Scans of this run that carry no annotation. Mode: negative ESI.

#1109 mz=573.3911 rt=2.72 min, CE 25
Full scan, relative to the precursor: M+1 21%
Very strong, 50-100%: [87.0515, 513.3707]
Strong, 15-50%: [90.8734, 141.1037, 159.0803]

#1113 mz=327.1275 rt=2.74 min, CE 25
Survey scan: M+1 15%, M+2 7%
Very strong, 50-100%: [116.9271, 327.1266]
Strong, 15-50%: [130.0916, 146.9376, 190.9280]

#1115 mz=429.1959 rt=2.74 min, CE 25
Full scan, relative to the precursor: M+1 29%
Very strong, 50-100%: [115.9194]
Strong, 15-50%: [100.9317, 172.9539]
Medium, 4-15%: [79.0452]

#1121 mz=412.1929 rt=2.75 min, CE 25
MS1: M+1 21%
Very strong, 50-100%: [412.1929]
Strong, 15-50%: [97.4768, 99.9241, 155.9512]
Medium, 4-15%: [75.3913, 80.8332, 84.7615, 93.3264, 117.6406, 128.6490]

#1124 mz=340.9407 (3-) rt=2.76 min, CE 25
Very strong, 50-100%: [158.9745, 222.8406, 297.2437]
Strong, 15-50%: [97.4791, 115.9193, 422.5746, 604.3682]
Medium, 4-15%: [138.3503, 196.2081, 208.8681, 366.7348, 375.4782, 420.0481]

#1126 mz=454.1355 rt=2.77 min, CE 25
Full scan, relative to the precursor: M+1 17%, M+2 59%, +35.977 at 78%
Very strong, 50-100%: [381.1061]
Strong, 15-50%: [125.8718, 454.1357]
Medium, 4-15%: [79.9078]

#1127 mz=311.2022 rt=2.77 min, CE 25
Very strong, 50-100%: [174.9555, 311.1979]
Strong, 15-50%: [149.0963]
Medium, 4-15%: [77.9407, 110.1493, 146.9598, 174.8661, 240.2687]

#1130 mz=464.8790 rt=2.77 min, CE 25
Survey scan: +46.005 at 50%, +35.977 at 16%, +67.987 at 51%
Very strong, 50-100%: [133.1171, 133.1272, 146.9223, 228.8776]

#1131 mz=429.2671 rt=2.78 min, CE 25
Very strong, 50-100%: [115.9195]
Strong, 15-50%: [100.9323]
Medium, 4-15%: [116.9269, 172.9539, 255.2335, 268.9053]
Weak, 0-4%: [169.1482]

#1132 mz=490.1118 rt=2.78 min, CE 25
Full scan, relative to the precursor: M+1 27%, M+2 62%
Very strong, 50-100%: [161.8935, 381.1065]
Strong, 15-50%: [109.9528, 160.8928, 454.1360]

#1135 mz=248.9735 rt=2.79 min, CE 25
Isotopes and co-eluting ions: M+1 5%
Very strong, 50-100%: [248.9731]
Weak, 0-4%: [112.9841]

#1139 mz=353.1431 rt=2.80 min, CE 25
Very strong, 50-100%: [353.1425]
Strong, 15-50%: [116.9275]
Medium, 4-15%: [99.9241, 115.9190, 118.9329, 130.8791, 277.7395]

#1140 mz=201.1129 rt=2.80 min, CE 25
Very strong, 50-100%: [99.9244, 201.1128]
Strong, 15-50%: [139.1119]
Medium, 4-15%: [75.0066, 97.0278, 100.9250, 106.0401, 115.9195, 116.9272, 139.0758, 183.1029]

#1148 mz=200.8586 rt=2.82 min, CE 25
Very strong, 50-100%: [200.8589]
Strong, 15-50%: [99.9245]
Medium, 4-15%: [97.0277, 139.1118, 183.1020]
Weak, 0-4%: [129.8474, 143.1067, 157.0874]

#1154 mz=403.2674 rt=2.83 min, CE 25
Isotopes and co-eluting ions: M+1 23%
Very strong, 50-100%: [75.9905, 99.9243, 128.9851, 233.9431, 403.2631]

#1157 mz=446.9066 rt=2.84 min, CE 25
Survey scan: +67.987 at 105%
Very strong, 50-100%: [174.9556]
Strong, 15-50%: [97.4807, 242.9430]
Medium, 4-15%: [76.5785, 77.1831, 91.5375, 100.3641, 158.6013]

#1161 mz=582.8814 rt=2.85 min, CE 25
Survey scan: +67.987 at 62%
Very strong, 50-100%: [130.0815, 174.9556, 208.1055, 310.9290, 392.9965, 484.3744, 505.0912, 531.1857]

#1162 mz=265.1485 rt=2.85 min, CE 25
Very strong, 50-100%: [265.1481]
Strong, 15-50%: [219.8443]
Medium, 4-15%: [99.8729, 116.1213]

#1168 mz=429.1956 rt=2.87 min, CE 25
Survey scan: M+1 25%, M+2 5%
Very strong, 50-100%: [115.9195]
Strong, 15-50%: [100.9319, 172.9548]
Medium, 4-15%: [429.1959]

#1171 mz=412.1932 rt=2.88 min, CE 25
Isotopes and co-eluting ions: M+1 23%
Very strong, 50-100%: [155.9510, 412.1928]
Strong, 15-50%: [99.9238, 155.9364, 172.0179, 189.0459, 203.9845, 249.0199, 265.0864, 404.7755]

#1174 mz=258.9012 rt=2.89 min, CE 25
Very strong, 50-100%: [200.8582]
Strong, 15-50%: [146.9379]
Medium, 4-15%: [99.9231, 103.0258]

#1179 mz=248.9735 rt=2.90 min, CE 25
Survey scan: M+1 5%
Very strong, 50-100%: [248.9731]
Weak, 0-4%: [112.9844]

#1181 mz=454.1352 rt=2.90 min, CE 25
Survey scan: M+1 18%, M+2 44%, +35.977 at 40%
Very strong, 50-100%: [381.1059]
Strong, 15-50%: [125.8719, 176.2090, 348.8204, 454.1348]

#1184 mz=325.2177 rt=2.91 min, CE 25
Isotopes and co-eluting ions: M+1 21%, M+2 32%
Very strong, 50-100%: [325.2171]
Strong, 15-50%: [97.4798, 105.8951, 106.0313, 114.4948, 215.6483]

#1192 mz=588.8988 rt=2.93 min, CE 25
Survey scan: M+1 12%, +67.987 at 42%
Very strong, 50-100%: [112.9842]
Strong, 15-50%: [142.0979, 174.9567, 174.9742, 180.9726, 208.8645, 300.2328, 354.2229, 488.2738]

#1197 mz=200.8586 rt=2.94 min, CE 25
Very strong, 50-100%: [200.8588]
Strong, 15-50%: [99.9244]
Medium, 4-15%: [75.0069, 97.0282, 139.1121, 183.1021]
Weak, 0-4%: [156.8942, 157.0872, 171.1714]

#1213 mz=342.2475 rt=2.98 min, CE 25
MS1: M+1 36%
Very strong, 50-100%: [80.2557, 83.3617, 97.4800, 103.4897, 107.0702, 135.5868, 162.3151, 298.2462, 321.5104, 325.2198, 334.5323]

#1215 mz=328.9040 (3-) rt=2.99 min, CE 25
Very strong, 50-100%: [90.9314, 146.9226, 192.9283]
Strong, 15-50%: [75.1483, 93.8355, 96.2861, 97.4791, 112.3275, 114.6821, 142.0770, 142.5561, 148.9377, 200.9574, 277.3673, 325.5257, 838.5661]

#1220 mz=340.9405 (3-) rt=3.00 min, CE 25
Very strong, 50-100%: [222.8404]
Strong, 15-50%: [97.4747, 97.4805, 100.9321, 115.9192, 121.6545, 158.9746, 297.2434, 672.7053]
Medium, 4-15%: [75.0068, 75.8182, 116.6547, 128.9676, 143.8439, 149.4513, 384.9427, 529.8964, 673.8127]

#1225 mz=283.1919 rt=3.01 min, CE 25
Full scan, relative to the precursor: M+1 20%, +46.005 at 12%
Very strong, 50-100%: [76.8970, 92.1179, 117.9996, 283.1953]
Strong, 15-50%: [91.0846]

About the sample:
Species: Homo sapiens
Mass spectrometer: Thermo Q Exactive Orbitrap
Sample: a blank or control run
Sample: material: renal cancer cells; genotype: control shRNA (shNC); strain: RCC4; method: negative ion mode; extract: methanol-chloroform lipid extraction; medium: DMEM with 10% fetal bovine serum
Data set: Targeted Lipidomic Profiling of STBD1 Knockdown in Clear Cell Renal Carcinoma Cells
